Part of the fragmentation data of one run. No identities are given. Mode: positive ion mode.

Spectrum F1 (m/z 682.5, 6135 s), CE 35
minor [below 5%]: 413.5 | intermediate [5-30%]: 310.0,333.3,347.1,354.2,371.6,375.3,389.5,391.7,445.3,471.4,504.6,522.6,529.5,556.4,559.3,584.3,597.7,611.6,613.6,614.5,625.5,627.6,629.7,647.4,651.6,664.1,664.9 | dominant [above 30% of base peak]: 262.8,430.5,549.8,585.5,646.5,663.5,665.6

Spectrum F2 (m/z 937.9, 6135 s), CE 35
minor [below 5%]: 374.4,449.2,666.0 | intermediate [5-30%]: 373.4,418.3,429.2,431.2,433.2,435.0,643.1,644.1,685.8,686.6,864.1,864.9 | dominant [above 30% of base peak]: 417.2,625.4,626.7

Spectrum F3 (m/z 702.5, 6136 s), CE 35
intermediate [5-30%]: 315.6,345.3,369.3,405.5,423.2,431.0,449.5,491.7,493.6,509.4,529.4,559.3,560.5,561.9,567.5,571.5,575.7,576.9,603.6,613.2,619.5,631.7,641.0,646.1,647.6,659.8,667.0,684.7 | dominant [above 30% of base peak]: 243.3,349.4,367.3,389.4,407.4,667.7,683.9,685.3

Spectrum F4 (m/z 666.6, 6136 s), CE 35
intermediate [5-30%]: 188.9,283.0,311.5,317.2,321.5,341.5,355.4,386.3,389.3,403.2,417.6,440.5,470.4,480.2,490.7,495.7,498.4,515.8,522.6,541.6,543.3,550.7,552.6,564.9,568.5,569.3,609.3,613.5,617.5,620.7,630.3,634.0,647.8,649.4 | dominant [above 30% of base peak]: 631.3,648.6

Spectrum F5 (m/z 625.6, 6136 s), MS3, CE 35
intermediate [5-30%]: 200.0,327.7,390.4,391.4,414.0 | dominant [above 30% of base peak]: 373.4

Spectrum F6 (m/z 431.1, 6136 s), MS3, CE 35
intermediate [5-30%]: 217.1,255.2 | dominant [above 30% of base peak]: 179.0,195.0,229.3

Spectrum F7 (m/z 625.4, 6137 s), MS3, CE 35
dominant [above 30% of base peak]: 373.2

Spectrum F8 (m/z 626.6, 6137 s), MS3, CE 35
dominant [above 30% of base peak]: 373.4,391.5

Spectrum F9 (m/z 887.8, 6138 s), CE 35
minor [below 5%]: 263.0,483.5,501.8,860.7 | intermediate [5-30%]: 371.4,389.0,390.9,401.3,626.4,642.6,643.3,705.6,719.5,870.1,887.6 | dominant [above 30% of base peak]: 373.3,625.5

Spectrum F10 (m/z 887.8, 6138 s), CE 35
minor [below 5%]: 375.5,537.3,644.4,704.4,769.5 | intermediate [5-30%]: 371.2,374.4,391.0,392.0,484.0,555.5,633.5,636.0,642.9,652.8,680.0,681.0,779.1,815.5 | dominant [above 30% of base peak]: 373.3,625.5,626.4

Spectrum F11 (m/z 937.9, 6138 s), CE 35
minor [below 5%]: 472.3,587.4,689.2,919.8 | intermediate [5-30%]: 373.2,433.3,571.4,592.4,609.8,666.3,685.9,864.1,873.4 | dominant [above 30% of base peak]: 417.2,431.2,625.6,643.2

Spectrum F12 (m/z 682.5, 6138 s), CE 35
intermediate [5-30%]: 247.4,278.1,333.4,349.3,351.4,369.5,371.3,373.2,387.4,421.4,427.7,432.5,448.3,450.5,454.1,528.9,536.6,545.5,569.6,583.9,588.4,615.7,625.7,627.5,629.2,633.5,647.6,665.7 | dominant [above 30% of base peak]: 389.2,430.4,571.5,585.4,597.4,646.6,663.5,664.6

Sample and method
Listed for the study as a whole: food metagenome, blank sample
Instrument: LTQ-FT (Thermo Fisher Scientific)
This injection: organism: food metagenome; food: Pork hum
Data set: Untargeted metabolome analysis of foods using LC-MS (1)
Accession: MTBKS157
